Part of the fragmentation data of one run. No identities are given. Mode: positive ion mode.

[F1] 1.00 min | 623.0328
```text
(289.938, 9)
(290.928, 6)
(291.940, 6)
(331.955, 13)
(351.962, 15)
(353.957, 9)
(373.965, 9)
(393.973, 26)
(395.970, 7)
(413.976, 9)
(415.978, 13)
(416.966, 6)
(455.989, 22)
(457.977, 10)
(476.000, 24)
(477.990, 41)
(540.007, 98)
(541.016, 16)
(558.020, 29)
(559.021, 13)
(602.021, 8)
(623.032, 100)
```

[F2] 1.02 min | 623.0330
```text
(245.935, 6)
(287.949, 6)
(289.947, 5)
(291.932, 5)
(329.958, 8)
(331.953, 12)
(333.958, 6)
(351.958, 9)
(353.958, 6)
(373.962, 6)
(393.971, 28)
(413.980, 16)
(415.974, 10)
(416.960, 5)
(435.987, 5)
(455.990, 20)
(475.994, 28)
(477.990, 28)
(540.006, 100)
(541.016, 9)
(558.019, 30)
(623.031, 83)
```

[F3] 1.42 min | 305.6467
```text
(70.059, 17)
(72.076, 4)
(84.040, 53)
(84.077, 6)
(95.058, 5)
(102.052, 14)
(110.068, 100)
(111.071, 5)
(129.063, 5)
(166.061, 7)
(169.132, 7)
(176.081, 16)
(194.100, 5)
(215.138, 20)
(221.101, 22)
(235.116, 11)
(249.100, 17)
(267.106, 14)
```

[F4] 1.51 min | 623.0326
```text
(247.932, 4)
(249.993, 5)
(289.942, 9)
(329.961, 6)
(331.955, 10)
(333.949, 7)
(351.961, 13)
(353.960, 5)
(393.972, 21)
(413.980, 18)
(415.977, 9)
(455.988, 14)
(457.982, 5)
(475.996, 22)
(477.991, 40)
(478.975, 5)
(496.003, 5)
(540.008, 100)
(541.020, 9)
(558.018, 35)
(559.024, 6)
(623.034, 93)
```

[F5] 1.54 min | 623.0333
```text
(129.098, 6)
(130.105, 5)
(136.073, 6)
(287.948, 4)
(289.943, 7)
(329.962, 5)
(331.954, 14)
(351.963, 9)
(373.969, 5)
(393.973, 17)
(395.962, 5)
(411.987, 7)
(413.979, 13)
(415.974, 18)
(455.988, 18)
(475.990, 21)
(477.988, 41)
(540.006, 100)
(541.002, 12)
(558.018, 32)
(559.027, 5)
(623.032, 80)
```

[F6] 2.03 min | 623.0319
```text
(269.937, 7)
(287.949, 11)
(289.943, 10)
(309.940, 5)
(311.952, 5)
(331.954, 13)
(333.946, 7)
(351.961, 9)
(393.974, 22)
(413.979, 20)
(415.977, 14)
(433.978, 5)
(455.986, 16)
(475.995, 24)
(477.001, 5)
(477.992, 54)
(478.995, 8)
(540.008, 100)
(541.002, 13)
(558.018, 40)
(559.024, 7)
(623.034, 78)
```

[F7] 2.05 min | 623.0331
```text
(269.939, 4)
(287.949, 4)
(290.933, 5)
(291.940, 7)
(292.924, 4)
(331.963, 6)
(351.959, 10)
(353.966, 5)
(393.972, 20)
(395.965, 5)
(413.974, 8)
(414.968, 4)
(415.978, 6)
(455.988, 14)
(457.990, 6)
(475.996, 22)
(477.992, 32)
(478.989, 5)
(540.008, 100)
(541.009, 12)
(558.017, 21)
(623.033, 69)
```

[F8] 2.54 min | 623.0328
```text
(289.946, 5)
(292.926, 4)
(331.960, 13)
(351.960, 5)
(352.944, 5)
(353.955, 6)
(371.973, 4)
(393.974, 26)
(395.969, 5)
(413.976, 12)
(415.973, 12)
(455.990, 14)
(457.982, 8)
(475.997, 22)
(477.989, 29)
(478.985, 8)
(540.008, 100)
(541.007, 9)
(558.019, 33)
(623.034, 79)
```

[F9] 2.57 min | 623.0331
```text
(168.000, 4)
(270.982, 4)
(289.943, 7)
(291.939, 6)
(331.954, 10)
(333.954, 5)
(351.969, 5)
(353.953, 6)
(373.963, 5)
(393.973, 22)
(395.960, 6)
(413.977, 16)
(415.972, 14)
(455.986, 18)
(457.988, 6)
(475.996, 24)
(477.991, 31)
(478.998, 8)
(540.007, 100)
(541.009, 11)
(558.019, 42)
(623.037, 87)
```

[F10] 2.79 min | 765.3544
```text
(112.049, 5)
(136.058, 7)
(181.093, 4)
(186.087, 5)
(204.089, 4)
(240.098, 6)
(244.129, 15)
(297.121, 15)
(314.147, 10)
(324.162, 4)
(341.184, 100)
(342.185, 16)
(425.178, 12)
```

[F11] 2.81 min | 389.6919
```text
(70.060, 33)
(81.029, 8)
(84.040, 7)
(86.093, 6)
(102.052, 19)
(110.068, 100)
(111.073, 7)
(136.060, 32)
(156.079, 6)
(167.079, 6)
(195.077, 10)
(199.105, 17)
(215.139, 47)
(216.143, 7)
(221.100, 14)
(227.100, 14)
(233.100, 7)
(243.135, 8)
(249.095, 9)
(267.107, 11)
(354.169, 10)
(378.142, 13)
```

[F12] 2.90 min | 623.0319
```text
(110.069, 8)
(112.047, 10)
(129.100, 18)
(136.060, 8)
(157.094, 14)
(244.129, 11)
(283.176, 10)
(289.941, 13)
(331.954, 18)
(353.956, 8)
(393.973, 25)
(413.975, 15)
(415.973, 21)
(455.981, 13)
(457.983, 14)
(475.994, 20)
(476.996, 8)
(477.992, 67)
(540.007, 100)
(541.005, 16)
(558.018, 19)
(623.031, 81)
```

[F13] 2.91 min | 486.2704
```text
(70.060, 57)
(98.056, 15)
(112.048, 9)
(119.079, 9)
(126.053, 34)
(127.084, 100)
(129.100, 42)
(155.080, 81)
(156.086, 10)
(167.120, 19)
(172.109, 9)
(186.123, 32)
(195.113, 12)
(244.128, 41)
(269.160, 9)
(283.177, 41)
(284.190, 8)
(312.178, 14)
(360.703, 10)
(380.230, 57)
(381.232, 19)
(477.285, 13)
```

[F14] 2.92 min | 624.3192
```text
(393.975, 4)
(455.990, 3)
(475.994, 6)
(477.992, 7)
(540.007, 13)
(558.020, 7)
(622.030, 100)
```

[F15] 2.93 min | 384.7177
```text
(70.061, 54)
(84.040, 27)
(84.077, 26)
(86.092, 17)
(102.052, 41)
(110.068, 17)
(129.100, 44)
(130.083, 12)
(136.071, 10)
(147.111, 37)
(155.079, 48)
(173.091, 29)
(183.148, 46)
(184.151, 11)
(211.143, 21)
(226.151, 17)
(244.166, 100)
(245.170, 19)
(313.186, 11)
(325.188, 25)
(341.183, 14)
(358.214, 22)
```

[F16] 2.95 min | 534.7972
```text
(70.060, 59)
(98.056, 19)
(110.068, 11)
(126.053, 35)
(127.085, 100)
(128.086, 9)
(129.100, 15)
(136.061, 9)
(155.079, 99)
(167.116, 12)
(186.122, 11)
(195.112, 19)
(226.119, 12)
(244.128, 20)
(252.135, 21)
(283.178, 44)
(312.184, 14)
(349.198, 11)
(380.232, 69)
(381.230, 15)
(477.287, 17)
(526.303, 18)
```

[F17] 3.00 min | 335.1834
```text
(70.061, 9)
(72.075, 14)
(74.055, 8)
(84.040, 7)
(86.092, 7)
(102.051, 14)
(110.069, 13)
(120.063, 25)
(124.084, 25)
(129.102, 8)
(136.075, 8)
(152.081, 7)
(180.076, 12)
(209.104, 13)
(235.119, 40)
(237.098, 11)
(253.131, 12)
(263.114, 35)
(264.099, 26)
(281.125, 100)
(282.126, 16)
(320.138, 16)
```

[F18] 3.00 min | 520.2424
```text
(84.039, 10)
(84.077, 32)
(102.053, 10)
(110.069, 13)
(120.078, 100)
(127.082, 8)
(129.100, 47)
(130.083, 37)
(132.099, 10)
(136.070, 9)
(147.111, 83)
(177.031, 8)
(181.060, 15)
(187.142, 9)
(195.082, 8)
(197.128, 10)
(217.118, 14)
(227.066, 10)
(231.100, 8)
(241.083, 9)
(294.181, 52)
(520.243, 65)
```

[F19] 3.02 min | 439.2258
```text
(70.060, 51)
(72.076, 27)
(84.076, 10)
(110.068, 100)
(111.071, 10)
(129.100, 11)
(143.116, 31)
(156.076, 12)
(162.098, 11)
(171.111, 11)
(199.106, 18)
(215.139, 41)
(216.143, 10)
(221.103, 13)
(227.103, 20)
(249.093, 8)
(267.109, 20)
(354.168, 8)
(356.146, 15)
(378.145, 9)
(396.153, 18)
(424.146, 12)
```

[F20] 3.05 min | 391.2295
```text
(70.060, 100)
(72.076, 55)
(74.055, 11)
(84.040, 37)
(84.077, 70)
(86.092, 89)
(102.051, 17)
(110.067, 78)
(113.068, 17)
(115.083, 13)
(116.070, 14)
(120.079, 29)
(129.100, 84)
(136.073, 18)
(141.100, 18)
(155.079, 12)
(157.099, 13)
(166.053, 13)
(197.128, 13)
(201.123, 13)
(209.092, 11)
(226.120, 11)
```

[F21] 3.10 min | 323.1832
```text
(70.061, 19)
(72.076, 13)
(84.040, 29)
(84.077, 14)
(86.093, 42)
(102.050, 26)
(110.067, 47)
(112.084, 27)
(113.068, 17)
(115.084, 13)
(118.084, 16)
(120.078, 12)
(129.099, 17)
(181.095, 20)
(185.100, 12)
(209.094, 19)
(240.146, 14)
(251.117, 22)
(268.141, 47)
(269.124, 100)
(286.151, 42)
(287.154, 14)
```

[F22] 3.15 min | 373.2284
```text
(84.040, 4)
(84.077, 51)
(86.092, 46)
(87.096, 5)
(88.035, 10)
(101.105, 6)
(102.049, 4)
(110.068, 7)
(129.100, 100)
(130.105, 6)
(141.101, 6)
(147.112, 8)
(156.101, 20)
(183.110, 4)
(184.097, 6)
(201.123, 51)
(202.128, 8)
(240.135, 27)
(241.129, 4)
(243.172, 5)
(258.147, 9)
(260.196, 16)
```

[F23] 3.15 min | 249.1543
```text
(70.024, 5)
(84.039, 6)
(84.076, 100)
(85.037, 11)
(85.081, 5)
(86.092, 27)
(88.036, 7)
(96.076, 9)
(110.019, 12)
(110.068, 6)
(112.074, 6)
(113.104, 14)
(129.100, 74)
(139.084, 7)
(141.098, 10)
(166.083, 7)
(195.109, 5)
(222.124, 5)
(240.135, 22)
(241.121, 7)
(241.138, 7)
(243.174, 6)
```

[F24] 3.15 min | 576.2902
```text
(70.061, 13)
(84.077, 10)
(86.092, 22)
(110.068, 100)
(111.071, 7)
(129.099, 27)
(130.084, 17)
(147.109, 22)
(213.087, 10)
(234.145, 16)
(235.117, 7)
(235.149, 6)
(244.165, 6)
(314.138, 9)
(320.174, 21)
(321.181, 27)
(348.166, 55)
(349.176, 12)
(371.160, 17)
(456.248, 11)
(560.244, 9)
(576.287, 14)
```

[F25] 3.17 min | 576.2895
```text
(70.061, 18)
(84.076, 13)
(86.092, 15)
(102.051, 6)
(110.068, 100)
(111.069, 9)
(129.099, 14)
(130.084, 16)
(136.073, 11)
(147.111, 21)
(183.108, 6)
(201.123, 8)
(213.085, 11)
(229.156, 17)
(234.143, 20)
(320.175, 22)
(321.175, 13)
(348.169, 29)
(349.170, 8)
(371.154, 12)
(484.242, 7)
(560.243, 7)
```

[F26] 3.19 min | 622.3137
```text
(70.061, 10)
(129.101, 8)
(176.100, 5)
(187.110, 6)
(203.101, 49)
(230.116, 8)
(231.097, 13)
(289.944, 6)
(291.938, 8)
(331.956, 7)
(333.953, 6)
(351.962, 8)
(353.955, 6)
(393.969, 11)
(413.975, 12)
(415.974, 9)
(455.988, 18)
(475.997, 25)
(477.991, 36)
(540.009, 100)
(541.011, 11)
(558.016, 21)
```

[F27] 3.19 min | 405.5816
```text
(70.060, 10)
(84.040, 11)
(84.077, 35)
(86.093, 18)
(102.050, 7)
(103.050, 7)
(110.068, 15)
(120.080, 24)
(129.100, 100)
(136.072, 11)
(141.101, 6)
(145.094, 9)
(166.083, 7)
(175.115, 8)
(195.112, 6)
(209.096, 6)
(222.126, 8)
(240.138, 26)
(251.112, 10)
(269.120, 11)
(277.157, 9)
(286.155, 7)
```

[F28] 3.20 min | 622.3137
```text
(70.060, 14)
(86.092, 8)
(129.100, 7)
(203.100, 25)
(240.133, 7)
(269.937, 9)
(292.922, 8)
(311.947, 10)
(331.951, 12)
(351.958, 7)
(393.969, 33)
(395.963, 10)
(413.980, 22)
(415.972, 14)
(455.990, 25)
(457.987, 8)
(475.990, 17)
(477.989, 33)
(478.993, 7)
(540.006, 100)
(541.006, 13)
(558.017, 48)
```

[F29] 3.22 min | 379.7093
```text
(70.060, 11)
(72.075, 17)
(84.075, 18)
(86.092, 15)
(88.034, 6)
(110.067, 10)
(114.089, 8)
(127.087, 7)
(129.100, 21)
(130.083, 17)
(136.073, 100)
(137.076, 6)
(147.111, 29)
(148.119, 6)
(159.110, 73)
(215.139, 16)
(235.143, 48)
(265.161, 7)
(266.072, 8)
(269.055, 6)
(310.180, 30)
(341.185, 6)
```

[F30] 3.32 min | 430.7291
```text
(86.092, 27)
(88.035, 10)
(110.067, 6)
(115.083, 10)
(120.062, 7)
(129.099, 9)
(141.099, 10)
(156.099, 15)
(183.114, 7)
(184.106, 5)
(197.100, 8)
(201.123, 100)
(202.128, 12)
(229.118, 7)
(255.112, 6)
(257.176, 5)
(268.144, 5)
(285.167, 9)
(312.134, 10)
(328.210, 6)
(383.169, 13)
(400.195, 9)
```

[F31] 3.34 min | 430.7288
```text
(70.060, 18)
(72.077, 8)
(84.041, 10)
(84.075, 10)
(86.094, 31)
(110.069, 15)
(115.084, 8)
(120.076, 17)
(129.098, 13)
(136.073, 14)
(156.011, 10)
(156.103, 13)
(185.165, 8)
(197.102, 11)
(201.122, 100)
(202.127, 10)
(229.118, 11)
(244.164, 8)
(254.064, 9)
(255.108, 8)
(328.207, 8)
(400.201, 14)
```

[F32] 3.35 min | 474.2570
```text
(70.060, 8)
(86.093, 35)
(88.038, 7)
(102.051, 16)
(110.070, 9)
(120.078, 25)
(129.101, 19)
(130.082, 9)
(136.073, 13)
(141.064, 8)
(156.101, 11)
(159.075, 13)
(183.111, 7)
(184.099, 7)
(187.071, 18)
(201.123, 100)
(216.098, 10)
(217.084, 9)
(243.132, 7)
(244.096, 7)
(294.184, 19)
(316.116, 7)
```

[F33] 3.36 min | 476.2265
```text
(84.040, 11)
(84.077, 18)
(86.092, 46)
(102.051, 20)
(110.067, 13)
(120.077, 25)
(129.100, 24)
(141.065, 15)
(141.100, 13)
(147.111, 20)
(156.102, 16)
(159.075, 19)
(169.134, 11)
(183.112, 13)
(184.098, 11)
(187.070, 30)
(201.123, 100)
(202.129, 11)
(234.130, 9)
(294.184, 12)
(316.116, 10)
(408.225, 9)
```

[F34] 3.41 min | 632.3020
```text
(70.060, 16)
(86.093, 14)
(101.066, 10)
(102.051, 16)
(144.065, 8)
(172.061, 22)
(197.129, 9)
(203.103, 100)
(204.105, 10)
(215.142, 9)
(216.098, 9)
(259.092, 22)
(266.114, 74)
(301.104, 30)
(335.172, 31)
(336.169, 10)
(363.169, 24)
(371.170, 11)
(430.148, 11)
(448.262, 17)
(476.250, 16)
(533.268, 8)
```

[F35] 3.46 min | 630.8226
```text
(70.060, 47)
(86.090, 10)
(110.069, 11)
(115.082, 7)
(127.047, 9)
(136.074, 14)
(172.067, 9)
(183.077, 7)
(203.102, 29)
(215.139, 100)
(216.144, 11)
(226.120, 8)
(230.114, 12)
(257.137, 9)
(266.114, 24)
(285.141, 7)
(286.160, 6)
(335.171, 13)
(336.132, 7)
(363.169, 12)
(448.248, 7)
(476.247, 8)
```

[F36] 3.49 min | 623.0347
```text
(70.059, 7)
(110.068, 11)
(136.074, 7)
(207.122, 9)
(213.087, 6)
(229.115, 7)
(235.119, 19)
(289.945, 9)
(351.960, 8)
(393.973, 26)
(413.982, 14)
(415.976, 20)
(419.239, 10)
(437.251, 15)
(455.990, 20)
(457.985, 6)
(475.995, 21)
(477.991, 37)
(494.012, 6)
(540.006, 88)
(558.021, 34)
(623.030, 100)
```

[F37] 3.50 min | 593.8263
```text
(72.076, 22)
(84.040, 40)
(84.076, 50)
(86.091, 40)
(101.068, 41)
(102.052, 41)
(118.082, 40)
(119.077, 14)
(129.099, 68)
(183.111, 67)
(229.118, 100)
(230.114, 23)
(241.083, 22)
(242.152, 16)
(330.144, 17)
(370.245, 29)
(397.731, 33)
(406.244, 25)
(406.740, 33)
(407.238, 21)
(455.336, 26)
(483.334, 27)
```

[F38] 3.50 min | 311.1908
```text
(70.061, 10)
(86.092, 46)
(87.097, 7)
(110.068, 100)
(136.078, 6)
(137.088, 4)
(138.064, 8)
(157.111, 5)
(157.132, 42)
(162.099, 31)
(166.058, 39)
(167.065, 5)
(181.107, 23)
(182.097, 4)
(207.122, 14)
(208.130, 6)
(209.104, 27)
(210.108, 6)
(235.120, 81)
(236.123, 11)
(237.100, 8)
(304.182, 5)
```

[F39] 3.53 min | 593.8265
```text
(72.076, 21)
(74.055, 15)
(84.041, 52)
(84.077, 68)
(86.093, 41)
(101.068, 43)
(102.052, 47)
(118.083, 43)
(129.100, 55)
(183.114, 52)
(197.163, 16)
(229.118, 100)
(242.147, 22)
(299.171, 18)
(330.138, 17)
(370.245, 17)
(383.732, 16)
(397.736, 15)
(406.246, 23)
(406.735, 30)
(455.337, 23)
(483.328, 37)
```

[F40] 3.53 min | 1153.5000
```text
(294.146, 20)
(295.154, 8)
(414.127, 11)
(415.221, 7)
(432.139, 19)
(519.171, 9)
(626.270, 7)
(630.206, 7)
(644.288, 25)
(648.214, 13)
(731.323, 15)
(739.294, 17)
(776.265, 16)
(842.354, 13)
(854.316, 10)
(860.362, 22)
(941.346, 35)
(942.358, 7)
(988.420, 15)
(989.415, 9)
(1135.483, 10)
(1153.497, 100)
```

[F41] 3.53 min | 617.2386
```text
(72.075, 27)
(84.041, 33)
(86.092, 50)
(101.069, 18)
(102.052, 24)
(120.078, 77)
(166.085, 65)
(185.164, 100)
(201.087, 20)
(201.126, 15)
(213.159, 37)
(230.074, 18)
(240.097, 15)
(242.076, 16)
(276.138, 15)
(277.115, 30)
(413.979, 16)
(428.145, 22)
(475.992, 18)
(477.987, 16)
(540.008, 46)
(558.019, 26)
```

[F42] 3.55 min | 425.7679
```text
(70.061, 7)
(84.076, 13)
(86.092, 37)
(88.036, 8)
(110.069, 100)
(111.064, 6)
(112.082, 7)
(120.079, 17)
(129.099, 9)
(136.071, 7)
(175.123, 12)
(178.134, 8)
(196.143, 8)
(214.152, 11)
(223.156, 16)
(229.155, 8)
(242.152, 9)
(251.152, 6)
(297.158, 7)
(320.145, 6)
(320.172, 12)
(348.170, 12)
```

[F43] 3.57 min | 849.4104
```text
(110.068, 63)
(185.090, 6)
(213.087, 14)
(235.118, 7)
(290.173, 12)
(314.134, 18)
(320.172, 24)
(348.168, 81)
(349.173, 17)
(371.159, 6)
(405.195, 6)
(445.222, 8)
(484.242, 14)
(502.253, 67)
(503.256, 13)
(560.249, 23)
(561.251, 7)
(621.294, 6)
(639.310, 12)
(661.292, 16)
(808.005, 7)
(849.411, 100)
```

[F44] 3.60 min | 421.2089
```text
(70.060, 38)
(84.076, 41)
(86.092, 22)
(91.052, 7)
(110.067, 10)
(119.045, 10)
(120.077, 32)
(124.085, 12)
(127.086, 8)
(129.100, 100)
(130.101, 11)
(136.074, 38)
(141.099, 16)
(159.088, 11)
(166.084, 8)
(186.123, 42)
(225.104, 11)
(225.137, 8)
(227.107, 10)
(241.163, 8)
(243.145, 8)
(299.155, 13)
```

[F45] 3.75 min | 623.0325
```text
(70.060, 9)
(120.080, 10)
(129.097, 8)
(159.090, 33)
(160.092, 8)
(242.114, 10)
(291.943, 8)
(331.955, 24)
(351.957, 14)
(353.955, 11)
(393.973, 31)
(413.979, 14)
(415.976, 13)
(455.986, 33)
(475.995, 19)
(477.993, 40)
(478.989, 9)
(540.009, 100)
(541.010, 11)
(558.018, 40)
(559.013, 13)
(623.029, 88)
```

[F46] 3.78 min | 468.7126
```text
(84.039, 7)
(84.076, 32)
(86.092, 11)
(102.048, 8)
(104.050, 26)
(110.068, 11)
(129.100, 60)
(130.062, 28)
(132.079, 46)
(142.061, 9)
(159.091, 100)
(160.094, 13)
(170.059, 67)
(171.064, 10)
(185.057, 10)
(190.071, 15)
(202.084, 11)
(203.065, 10)
(231.060, 9)
(240.134, 26)
(260.197, 15)
(285.086, 11)
```

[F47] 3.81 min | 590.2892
```text
(84.039, 8)
(86.091, 12)
(102.052, 15)
(110.067, 13)
(136.073, 100)
(137.077, 11)
(165.052, 23)
(182.080, 49)
(183.147, 9)
(193.097, 16)
(195.088, 12)
(211.141, 7)
(239.111, 62)
(240.115, 8)
(296.138, 8)
(322.152, 28)
(340.162, 36)
(348.169, 17)
(350.141, 8)
(421.222, 22)
(439.230, 19)
(463.234, 8)
```

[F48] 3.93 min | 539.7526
```text
(70.059, 31)
(84.039, 24)
(86.092, 26)
(101.067, 19)
(110.069, 28)
(120.079, 15)
(136.074, 33)
(146.058, 21)
(159.087, 16)
(183.147, 23)
(188.069, 100)
(205.096, 18)
(226.121, 20)
(235.119, 76)
(236.124, 10)
(345.169, 59)
(355.162, 16)
(363.180, 18)
(474.211, 14)
(492.223, 23)
(509.251, 11)
(536.216, 11)
```

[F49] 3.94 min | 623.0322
```text
(86.093, 12)
(136.074, 7)
(201.123, 22)
(203.102, 9)
(231.099, 9)
(277.120, 10)
(312.160, 10)
(331.954, 11)
(349.958, 6)
(351.961, 11)
(393.977, 13)
(413.974, 12)
(415.974, 8)
(455.989, 20)
(457.983, 12)
(475.992, 26)
(477.990, 28)
(540.006, 77)
(541.010, 13)
(558.015, 24)
(602.017, 7)
(623.032, 100)
```

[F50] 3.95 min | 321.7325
```text
(72.076, 9)
(84.076, 16)
(86.092, 100)
(87.095, 10)
(110.069, 10)
(129.099, 11)
(130.084, 35)
(143.116, 45)
(144.119, 3)
(147.110, 32)
(148.113, 4)
(185.164, 11)
(199.181, 25)
(200.182, 5)
(227.175, 11)
(228.171, 3)
(246.182, 28)
(257.138, 4)
(265.106, 4)
```

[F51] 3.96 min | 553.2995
```text
(86.093, 26)
(110.068, 17)
(113.069, 24)
(115.086, 16)
(116.068, 15)
(120.078, 31)
(129.099, 25)
(156.097, 5)
(166.085, 12)
(183.112, 5)
(201.122, 100)
(202.124, 10)
(229.119, 19)
(229.151, 11)
(243.115, 5)
(254.150, 6)
(267.114, 6)
(297.155, 66)
(298.162, 14)
(306.146, 25)
(325.152, 21)
(369.181, 9)
```

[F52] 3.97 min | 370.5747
```text
(70.061, 41)
(86.092, 100)
(112.083, 21)
(127.084, 18)
(129.100, 29)
(130.083, 19)
(147.111, 28)
(155.081, 64)
(157.106, 39)
(159.076, 19)
(183.146, 17)
(187.071, 13)
(211.145, 13)
(218.150, 21)
(225.172, 56)
(242.199, 60)
(243.200, 16)
(256.129, 13)
(270.193, 52)
(284.122, 56)
(355.284, 96)
(356.283, 15)
```

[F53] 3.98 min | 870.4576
```text
(70.060, 7)
(213.087, 21)
(215.141, 10)
(243.133, 11)
(270.106, 20)
(287.136, 25)
(370.173, 16)
(380.160, 10)
(398.169, 100)
(399.167, 17)
(400.179, 7)
(469.243, 19)
(480.215, 13)
(497.239, 25)
(498.238, 16)
(527.215, 9)
(610.318, 8)
(628.332, 57)
(629.330, 21)
(630.339, 8)
(640.298, 21)
(739.367, 12)
```

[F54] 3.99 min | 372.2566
```text
(70.060, 44)
(84.076, 24)
(86.092, 83)
(112.084, 33)
(116.066, 23)
(127.082, 21)
(129.100, 25)
(130.084, 22)
(147.110, 24)
(155.081, 65)
(157.107, 60)
(183.150, 18)
(187.071, 25)
(218.150, 21)
(225.170, 66)
(242.196, 86)
(256.130, 20)
(269.208, 20)
(270.193, 74)
(284.126, 70)
(355.282, 100)
(356.290, 24)
```

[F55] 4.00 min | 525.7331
```text
(84.076, 29)
(86.092, 26)
(104.049, 33)
(129.099, 100)
(130.063, 63)
(142.059, 19)
(158.082, 12)
(159.090, 90)
(160.094, 15)
(169.075, 30)
(170.059, 30)
(171.090, 12)
(190.068, 12)
(199.086, 31)
(211.087, 13)
(231.062, 22)
(239.081, 16)
(240.132, 40)
(243.173, 16)
(256.109, 20)
(260.200, 29)
(273.134, 45)
```

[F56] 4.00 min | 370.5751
```text
(70.061, 29)
(84.078, 19)
(86.092, 63)
(102.049, 13)
(112.084, 21)
(129.100, 28)
(130.083, 16)
(147.113, 18)
(155.079, 63)
(157.107, 48)
(183.148, 12)
(187.070, 26)
(218.148, 12)
(225.167, 27)
(242.198, 53)
(243.200, 12)
(269.210, 13)
(270.194, 48)
(284.124, 68)
(285.127, 15)
(355.283, 100)
(356.289, 16)
```

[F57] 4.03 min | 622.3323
```text
(86.092, 12)
(102.052, 9)
(173.130, 13)
(226.117, 10)
(231.098, 11)
(241.078, 12)
(328.120, 9)
(329.954, 8)
(331.959, 12)
(347.133, 8)
(354.944, 9)
(373.967, 10)
(393.972, 17)
(413.977, 24)
(415.973, 15)
(455.988, 28)
(457.987, 9)
(475.997, 17)
(477.990, 48)
(540.008, 100)
(541.010, 15)
(558.018, 39)
```

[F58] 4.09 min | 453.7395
```text
(86.093, 73)
(87.051, 20)
(88.036, 18)
(120.078, 78)
(167.045, 22)
(175.118, 27)
(184.072, 42)
(185.055, 34)
(201.123, 36)
(202.080, 56)
(230.077, 33)
(249.123, 28)
(251.115, 21)
(269.125, 21)
(271.181, 32)
(277.117, 36)
(281.116, 25)
(288.202, 37)
(304.163, 36)
(417.244, 53)
(451.232, 100)
(452.236, 24)
```

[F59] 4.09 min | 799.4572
```text
(86.092, 23)
(159.078, 8)
(185.162, 8)
(187.069, 20)
(187.107, 40)
(215.137, 9)
(272.162, 23)
(288.156, 20)
(300.156, 100)
(301.159, 17)
(314.212, 10)
(371.238, 8)
(383.228, 13)
(399.224, 83)
(400.237, 10)
(401.207, 12)
(472.278, 9)
(500.270, 19)
(512.309, 33)
(514.284, 12)
(613.363, 17)
(614.359, 9)
```

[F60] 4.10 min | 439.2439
```text
(84.041, 11)
(84.078, 8)
(86.092, 54)
(88.035, 10)
(101.068, 15)
(120.079, 49)
(129.100, 14)
(130.085, 13)
(141.101, 23)
(147.111, 20)
(156.098, 22)
(181.059, 13)
(183.111, 9)
(201.122, 100)
(202.127, 10)
(225.099, 14)
(226.081, 15)
(234.123, 18)
(243.111, 21)
(260.198, 16)
(262.118, 10)
(390.179, 12)
```

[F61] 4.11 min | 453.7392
```text
(86.092, 60)
(87.051, 27)
(88.035, 20)
(98.019, 22)
(120.078, 100)
(143.042, 23)
(175.118, 22)
(184.071, 20)
(185.055, 23)
(201.123, 32)
(202.081, 32)
(230.077, 40)
(249.124, 24)
(251.114, 19)
(271.177, 31)
(277.119, 18)
(281.116, 18)
(288.204, 24)
(304.161, 25)
(417.246, 42)
(451.232, 69)
(452.233, 20)
```

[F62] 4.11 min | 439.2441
```text
(70.059, 8)
(84.043, 10)
(84.077, 20)
(86.092, 49)
(101.069, 8)
(116.068, 11)
(120.078, 56)
(129.100, 14)
(130.061, 9)
(130.083, 17)
(141.101, 25)
(147.110, 22)
(156.101, 14)
(198.089, 12)
(201.122, 100)
(202.124, 14)
(225.098, 14)
(234.121, 19)
(243.110, 23)
(260.199, 12)
(345.157, 12)
(372.171, 10)
```

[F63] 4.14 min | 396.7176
```text
(86.093, 55)
(88.036, 6)
(102.047, 7)
(112.082, 9)
(115.083, 6)
(120.078, 64)
(121.085, 11)
(141.099, 12)
(156.101, 42)
(175.119, 28)
(183.113, 8)
(201.123, 100)
(202.127, 12)
(227.101, 6)
(249.124, 24)
(251.111, 6)
(269.126, 14)
(271.174, 17)
(277.119, 8)
(286.158, 6)
(288.200, 7)
(304.163, 21)
```

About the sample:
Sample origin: Homo sapiens
Acquired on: maXis
Method: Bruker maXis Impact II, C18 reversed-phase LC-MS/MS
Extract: ethyl acetate and methanol
Clinical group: cystic fibrosis
Material: sputum
Title: Longitudinal CF Sputum Samples
Accession: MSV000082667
